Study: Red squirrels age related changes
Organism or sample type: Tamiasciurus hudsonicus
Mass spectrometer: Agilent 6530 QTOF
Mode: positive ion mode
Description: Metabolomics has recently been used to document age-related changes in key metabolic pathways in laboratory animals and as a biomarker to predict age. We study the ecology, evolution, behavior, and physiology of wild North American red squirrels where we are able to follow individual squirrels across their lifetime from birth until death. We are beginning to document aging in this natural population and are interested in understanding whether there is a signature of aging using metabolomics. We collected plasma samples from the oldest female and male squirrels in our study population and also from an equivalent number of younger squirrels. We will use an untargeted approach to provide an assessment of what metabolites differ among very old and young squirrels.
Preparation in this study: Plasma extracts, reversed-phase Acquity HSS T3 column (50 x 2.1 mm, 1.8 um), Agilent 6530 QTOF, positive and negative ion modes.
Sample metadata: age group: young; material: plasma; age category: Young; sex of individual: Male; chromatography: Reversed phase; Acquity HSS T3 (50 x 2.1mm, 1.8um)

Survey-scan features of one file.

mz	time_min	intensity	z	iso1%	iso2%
660.402	22.65	4.2e3	-	-	-
636.592	22.65	4.1e3	1	51	-
212.120	22.65	4.1e3	-	-	-
257.228	22.65	4.0e3	-	-	-
313.272	22.65	3.7e3	-	-	-
403.284	22.65	3.6e3	-	-	-
414.233	22.65	3.4e3	-	-	-
173.962	22.65	3.3e3	-	-	-
519.333	22.65	3.2e3	-	-	-
662.428	22.65	3.2e3	-	-	-
493.334	22.65	3.0e3	-	-	-
573.360	22.65	2.9e3	-	-	-
299.258	22.65	2.9e3	-	-	-
319.231	22.65	2.8e3	-	-	-
678.443	22.65	2.6e3	-	-	-
255.229	22.65	2.5e3	-	-	-
699.415	22.65	2.4e3	-	-	-
481.322	22.65	2.4e3	-	-	-
419.316	22.66	8.6e3	-	-	-
379.283	22.66	8.0e3	-	-	-
964.658	22.66	6.0e3	1	74	-
574.385	22.66	4.8e3	-	-	-
864.541	22.66	3.8e3	1	61	-
596.375	22.66	3.4e3	-	-	-
870.547	22.66	3.2e3	1	49	-
730.464	22.66	3.2e3	-	-	-
446.800	22.66	2.9e3	-	-	-
882.520	22.66	2.8e3	-	-	-
522.594	22.66	2.5e3	-	-	-
967.629	22.67	2.5e3	-	-	-
813.010	22.68	6.4e3	-	-	-
551.832	22.68	5.7e3	-	-	-
550.829	22.68	4.7e3	-	-	-
816.012	22.68	4.5e3	2	61	-
526.677	22.69	4.8e3	-	-	-
815.011	22.71	1.1e4	2	66	-
626.300	22.71	4.0e3	-	-	-
531.807	22.71	3.1e3	-	-	-
311.164	22.72	1.4e4	2	37	-
291.648	22.72	9.4e3	2	32	-
312.161	22.72	6.5e3	2	45	-
289.649	22.72	6.5e3	-	-	-
522.822	22.72	6.0e3	-	-	-
548.829	22.72	4.9e3	-	-	-
813.512	22.72	4.6e3	-	-	-
784.001	22.72	4.6e3	2	105	-
810.513	22.72	4.4e3	2	76	-
812.512	22.72	2.5e3	-	-	-
622.409	22.73	5.7e3	-	-	-
260.639	22.73	2.8e3	-	-	-
433.784	22.74	1.5e4	-	-	-
619.295	22.74	1.1e4	1	45	-
329.248	22.74	8.7e3	1	26	-
544.847	22.74	5.0e3	-	-	-
445.784	22.74	4.7e3	-	-	-
468.797	22.74	4.6e3	-	-	-
638.608	22.74	3.8e3	-	-	-
651.322	22.74	2.9e3	-	-	-
459.810	22.75	1.6e4	2	51	-
597.377	22.75	1.1e4	-	-	-
343.196	22.75	7.7e3	-	-	-
860.535	22.75	4.8e3	-	-	-
690.441	22.75	3.9e3	-	-	-
664.625	22.75	3.3e3	-	-	-
873.569	22.75	2.9e3	-	-	-
327.229	22.75	2.5e3	-	-	-
385.275	22.75	1.4e4	-	-	-
339.288	22.75	1.3e4	1	25	-
374.326	22.75	1.1e4	-	-	-
604.316	22.75	9.5e3	1	47	53
848.576	22.75	8.2e3	1	53	-
693.458	22.75	7.9e3	-	-	-
842.556	22.75	7.1e3	-	-	-
623.428	22.75	6.4e3	-	-	-
694.459	22.75	5.8e3	-	-	-
545.355	22.75	5.7e3	-	-	-
104.107	22.75	5.5e3	-	-	-
712.429	22.75	4.9e3	-	-	-
695.456	22.75	4.6e3	-	-	-
287.237	22.75	3.6e3	-	-	-
734.459	22.75	3.4e3	-	-	-
696.450	22.75	3.3e3	-	-	-
862.546	22.75	3.0e3	-	-	-
746.465	22.75	3.0e3	-	-	-
818.531	22.75	3.0e3	-	-	-
882.526	22.75	2.6e3	-	-	-
535.360	22.75	2.4e3	-	-	-
335.254	22.76	1.2e4	1	22	-
698.437	22.76	1.1e4	-	-	-
556.363	22.76	9.5e3	1	39	-
455.321	22.76	8.2e3	1	30	-
309.241	22.76	7.8e3	-	-	-
542.325	22.76	7.2e3	-	-	-
263.237	22.76	7.1e3	-	-	-
519.339	22.76	6.2e3	-	-	-
556.854	22.76	5.2e3	-	-	-
677.450	22.76	5.1e3	-	-	-
719.451	22.76	5.0e3	-	-	-
520.342	22.76	4.9e3	-	-	-
730.456	22.76	4.7e3	1	53	-
463.337	22.76	4.6e3	-	-	-
688.434	22.76	4.4e3	-	-	-
850.541	22.76	4.3e3	1	47	77
605.433	22.76	4.0e3	-	-	-
569.359	22.76	3.9e3	-	-	-
828.532	22.76	3.7e3	1	59	-
630.433	22.76	3.7e3	-	-	-
658.414	22.76	3.6e3	-	-	-
843.549	22.76	3.5e3	-	-	-
285.223	22.76	3.5e3	-	-	-
874.572	22.76	3.1e3	-	-	-
570.359	22.76	2.9e3	-	-	-
857.564	22.76	2.9e3	-	-	-
313.272	22.76	2.9e3	-	-	-
473.328	22.76	2.8e3	-	-	-
565.355	22.76	2.8e3	-	-	-
707.450	22.76	2.7e3	-	-	-
722.461	22.76	2.7e3	-	-	-
711.444	22.76	2.5e3	-	-	-
716.450	22.76	2.5e3	-	-	-
558.351	22.76	2.4e3	-	-	-
864.538	22.76	2.4e3	-	-	-
335.168	22.77	1.6e4	1	23	-
672.421	22.77	1.5e4	1	54	-
362.191	22.77	1.4e4	-	-	-
376.172	22.77	1.1e4	1	35	-
670.408	22.77	9.8e3	1	53	-
650.444	22.77	7.3e3	-	-	-
330.165	22.77	6.7e3	1	33	-
704.446	22.77	6.1e3	-	-	-
341.165	22.77	6.1e3	-	-	-
434.790	22.77	6.1e3	-	-	-
509.347	22.77	5.3e3	-	-	-
365.201	22.77	5.0e3	-	-	-
648.434	22.77	4.9e3	-	-	-
294.671	22.77	4.9e3	-	-	-
868.560	22.77	4.6e3	-	-	-
649.448	22.77	4.4e3	-	-	-
475.332	22.77	4.2e3	-	-	-
334.172	22.77	3.9e3	-	-	-
610.405	22.77	3.9e3	-	-	-
691.448	22.77	3.8e3	1	59	-
640.375	22.77	3.8e3	-	-	-
645.422	22.77	3.6e3	-	-	-
271.243	22.77	3.6e3	-	-	-
611.412	22.77	3.6e3	-	-	-
726.445	22.77	3.3e3	1	66	98
709.435	22.77	3.3e3	-	-	-
689.437	22.77	3.2e3	-	-	-
666.441	22.77	2.8e3	-	-	-
706.462	22.77	2.6e3	-	-	-
707.460	22.77	2.6e3	-	-	-
703.440	22.77	2.6e3	-	-	-
461.313	22.77	2.5e3	-	-	-
449.317	22.77	2.4e3	-	-	-
646.401	22.77	2.4e3	-	-	-
437.304	22.77	2.4e3	-	-	-
160.101	22.78	8.3e3	-	-	-
631.450	22.78	7.7e3	-	-	-
622.398	22.78	7.0e3	-	-	-
363.194	22.78	6.3e3	1	32	-
479.339	22.78	5.5e3	1	38	-
180.615	22.78	5.3e3	-	-	-
360.220	22.78	4.9e3	-	-	-
621.420	22.78	4.4e3	-	-	-
601.513	22.78	4.2e3	-	-	-
651.437	22.78	4.2e3	-	-	-
326.221	22.78	3.9e3	-	-	-
495.340	22.78	3.4e3	-	-	-
679.456	22.78	3.1e3	-	-	-
478.358	22.78	3.1e3	-	-	-
756.472	22.78	3.1e3	-	-	-
367.196	22.78	2.8e3	-	-	-
465.328	22.78	2.7e3	-	-	-
603.426	22.78	2.5e3	-	-	-
325.266	22.79	1.1e4	-	-	-
389.273	22.79	8.6e3	1	24	-
481.353	22.79	5.0e3	-	-	-
647.443	22.79	4.3e3	-	-	-
639.400	22.79	3.7e3	-	-	-
521.347	22.79	2.7e3	-	-	-
430.181	22.79	2.5e3	-	-	-
365.267	22.80	1.4e4	-	-	-
288.233	22.80	6.5e3	-	-	-
485.355	22.80	4.7e3	-	-	-
493.337	22.80	3.4e3	-	-	-
428.791	22.80	3.4e3	-	-	-
585.387	22.80	3.2e3	1	58	-
429.301	22.80	3.0e3	-	-	-
413.321	22.80	1.1e4	-	-	-
589.431	22.80	8.3e3	1	49	-
366.191	22.80	6.8e3	-	-	-
323.257	22.80	6.1e3	-	-	-
307.197	22.80	3.9e3	-	-	-
702.440	22.80	3.7e3	-	-	-
765.528	22.80	3.4e3	-	-	-
661.439	22.80	3.3e3	-	-	-
555.366	22.80	3.2e3	-	-	-
680.446	22.80	2.9e3	-	-	-
809.559	22.80	2.5e3	-	-	-
501.376	22.81	1.1e4	-	-	-
545.400	22.81	9.9e3	-	-	-
633.455	22.81	8.7e3	-	-	-
677.466	22.81	7.3e3	-	-	-
817.672	22.81	5.7e3	-	-	-
369.349	22.81	5.1e3	-	-	-
721.514	22.81	4.7e3	-	-	-
688.455	22.81	3.2e3	-	-	-
741.447	22.81	2.9e3	-	-	-
702.539	22.81	2.6e3	-	-	-
666.635	22.81	2.5e3	-	-	-
718.463	22.82	9.5e3	-	-	-
665.450	22.82	5.4e3	-	-	-
674.427	22.82	4.5e3	-	-	-
367.284	22.82	4.0e3	-	-	-
163.148	22.82	3.7e3	-	-	-
217.194	22.82	3.2e3	-	-	-
98.962	22.82	3.1e3	-	-	-
147.953	22.82	3.0e3	-	-	-
149.132	22.82	2.9e3	-	-	-
140.995	22.83	1.5e4	-	-	-
530.358	22.83	1.3e4	1	41	-
509.372	22.83	8.3e3	-	-	-
713.434	22.83	6.3e3	1	61	-
252.642	22.83	6.1e3	-	-	-
393.297	22.83	6.0e3	-	-	-
513.353	22.83	3.0e3	-	-	-
273.666	22.83	2.5e3	-	-	-
188.980	22.83	2.4e3	-	-	-
182.971	22.84	4.6e3	-	-	-
716.456	22.84	3.6e3	-	-	-
139.985	22.84	2.5e3	-	-	-
135.926	22.84	2.3e3	-	-	-
288.671	22.85	1.4e4	-	-	-
101.965	22.85	6.8e3	-	-	-
142.991	22.85	6.1e3	-	-	-
297.657	22.85	3.3e3	-	-	-
454.331	22.85	3.1e3	-	-	-
126.987	22.85	3.1e3	-	-	-
363.254	22.86	6.4e3	-	-	-
385.238	22.86	5.0e3	-	-	-
405.300	22.86	4.6e3	-	-	-
598.382	22.87	3.6e3	-	-	-
697.433	22.87	3.5e3	-	-	-
406.321	22.87	3.2e3	-	-	-
321.247	22.87	2.7e3	-	-	-
743.465	22.87	2.4e3	-	-	-
341.202	22.88	9.2e3	-	-	-
844.565	22.88	7.6e3	-	-	-
345.213	22.88	7.5e3	-	-	-
399.219	22.88	6.9e3	-	-	-
852.542	22.88	6.5e3	1	51	-
722.447	22.88	6.4e3	-	-	-
868.543	22.88	5.6e3	-	-	-
425.233	22.88	5.1e3	-	-	-
274.674	22.88	4.8e3	-	-	-
447.339	22.88	4.6e3	-	-	-
455.333	22.88	4.6e3	-	-	-
677.446	22.88	4.5e3	-	-	-
573.413	22.88	4.1e3	-	-	-
327.225	22.88	4.0e3	-	-	-
464.363	22.88	3.6e3	-	-	-
253.651	22.88	3.6e3	-	-	-
676.441	22.88	3.5e3	-	-	-
451.324	22.88	3.4e3	-	-	-
662.443	22.88	3.4e3	-	-	-
768.470	22.88	3.3e3	1	62	-
313.169	22.88	3.3e3	-	-	-
645.432	22.88	3.3e3	-	-	-
402.793	22.88	3.3e3	-	-	-
928.560	22.88	3.0e3	-	-	-
374.726	22.88	2.9e3	-	-	-
851.564	22.88	2.9e3	-	-	-
892.551	22.88	2.9e3	-	-	-
767.481	22.88	2.8e3	-	-	-
632.443	22.88	2.8e3	-	-	-
481.347	22.88	2.8e3	-	-	-
725.516	22.88	2.7e3	-	-	-
507.346	22.88	2.7e3	-	-	-
760.472	22.88	2.7e3	-	-	-
890.564	22.88	2.6e3	-	-	-
906.551	22.88	2.5e3	-	-	-
703.505	22.88	2.4e3	-	-	-
757.473	22.88	2.4e3	-	-	-
742.471	22.88	2.3e3	-	-	-
393.221	22.89	1.3e4	1	26	-
523.362	22.89	1.2e4	-	-	-
755.456	22.89	1.1e4	1	46	-
301.213	22.89	1.0e4	1	27	-
408.310	22.89	9.6e3	-	-	-
337.230	22.89	9.0e3	-	-	-
393.294	22.89	8.4e3	1	27	-
416.226	22.89	6.9e3	1	34	-
730.465	22.89	6.1e3	1	52	-
542.325	22.89	5.9e3	-	-	-
375.231	22.89	5.6e3	-	-	-
626.453	22.89	5.3e3	-	-	-
845.585	22.89	5.3e3	-	-	-
370.217	22.89	5.2e3	-	-	-
613.429	22.89	4.6e3	-	-	-
884.539	22.89	4.5e3	-	-	-
493.340	22.89	4.1e3	-	-	-
627.427	22.89	4.0e3	-	-	-
635.442	22.89	3.8e3	-	-	-
339.289	22.89	3.7e3	-	-	-
616.416	22.89	3.4e3	-	-	-
479.346	22.89	3.4e3	-	-	-
846.568	22.89	3.3e3	-	-	-
543.365	22.89	3.3e3	-	-	-
752.460	22.89	3.2e3	-	-	-
641.413	22.89	3.2e3	-	-	-
808.578	22.89	3.1e3	-	-	-
625.431	22.89	3.1e3	-	-	-
912.563	22.89	3.1e3	-	-	-
228.196	22.89	3.1e3	-	-	-
780.528	22.89	3.1e3	-	-	-
630.410	22.89	3.0e3	-	-	-
660.427	22.89	2.9e3	-	-	-
728.460	22.89	2.8e3	-	-	-
896.567	22.89	2.8e3	1	63	-
473.319	22.89	2.7e3	-	-	-
806.557	22.89	2.7e3	-	-	-
876.560	22.89	2.6e3	-	-	-
689.461	22.89	2.6e3	-	-	-
623.422	22.89	2.5e3	-	-	-
822.572	22.89	2.5e3	-	-	-
815.550	22.89	2.4e3	-	-	-
420.244	22.89	2.4e3	-	-	-
603.416	22.89	2.4e3	-	-	-
745.472	22.89	2.3e3	-	-	-
782.536	22.89	2.3e3	-	-	-
599.395	22.90	1.3e4	1	50	-
574.389	22.90	1.2e4	-	-	-
284.295	22.90	1.1e4	-	-	-
307.266	22.90	1.1e4	1	27	-
712.453	22.90	1.1e4	1	46	46
306.276	22.90	1.0e4	-	-	-
168.614	22.90	8.8e3	2	32	-
331.263	22.90	8.6e3	-	-	-
363.184	22.90	8.5e3	1	23	35
369.211	22.90	6.3e3	-	-	-
353.242	22.90	5.9e3	-	-	-
710.439	22.90	5.0e3	1	55	-
461.323	22.90	4.2e3	-	-	-
870.566	22.90	4.1e3	1	62	-
615.428	22.90	3.6e3	-	-	-
788.517	22.90	3.4e3	-	-	-
421.308	22.90	3.1e3	-	-	-
189.128	22.90	2.9e3	-	-	-
723.460	22.90	2.8e3	-	-	-
637.437	22.90	2.6e3	-	-	-
501.353	22.90	2.3e3	-	-	-
692.467	22.90	2.3e3	-	-	-
431.315	22.90	1.1e4	-	-	-
471.330	22.90	9.3e3	-	-	-
563.396	22.90	8.6e3	1	42	-
858.580	22.90	8.0e3	1	66	40
690.465	22.90	5.6e3	-	-	-
553.415	22.90	4.7e3	-	-	-
435.322	22.90	3.3e3	-	-	-
653.393	22.90	3.2e3	-	-	-
549.393	22.90	3.1e3	-	-	-
861.568	22.90	2.9e3	-	-	-
602.463	22.90	2.8e3	-	-	-
875.557	22.90	2.6e3	-	-	-
836.590	22.91	6.4e3	-	-	-
321.243	22.91	2.8e3	-	-	-
522.362	22.92	4.0e3	-	-	-
98.962	22.92	3.0e3	-	-	-
143.031	22.93	3.5e3	-	-	-
608.992	22.93	2.7e3	-	-	-
147.952	22.93	2.6e3	-	-	-
110.010	22.93	2.3e3	-	-	-
161.607	22.94	1.2e4	-	-	-
182.121	22.94	5.7e3	-	-	-
71.086	22.94	5.0e3	-	-	-
154.018	22.94	4.4e3	-	-	-
330.246	22.94	2.8e3	-	-	-
300.169	22.95	6.7e3	2	34	-
601.515	22.95	5.7e3	1	46	-
57.070	22.95	5.1e3	-	-	-
85.102	22.95	3.4e3	-	-	-
562.387	22.95	5.9e3	-	-	-
634.465	22.95	5.0e3	-	-	-
181.622	22.95	4.4e3	-	-	-
735.520	22.95	4.2e3	-	-	-
305.242	22.95	3.5e3	-	-	-
888.586	22.95	3.1e3	-	-	-
590.434	22.95	2.8e3	-	-	-
722.471	22.95	2.8e3	-	-	-
441.314	22.95	2.7e3	-	-	-
890.581	22.95	2.4e3	-	-	-
769.472	22.96	1.6e4	1	45	19
836.546	22.96	1.5e4	1	43	-
518.324	22.96	1.3e4	-	-	-
367.220	22.96	9.8e3	-	-	-
927.741	22.96	9.6e3	-	-	-
858.562	22.96	8.4e3	-	-	-
337.184	22.96	8.3e3	-	-	-
606.443	22.96	7.4e3	-	-	-
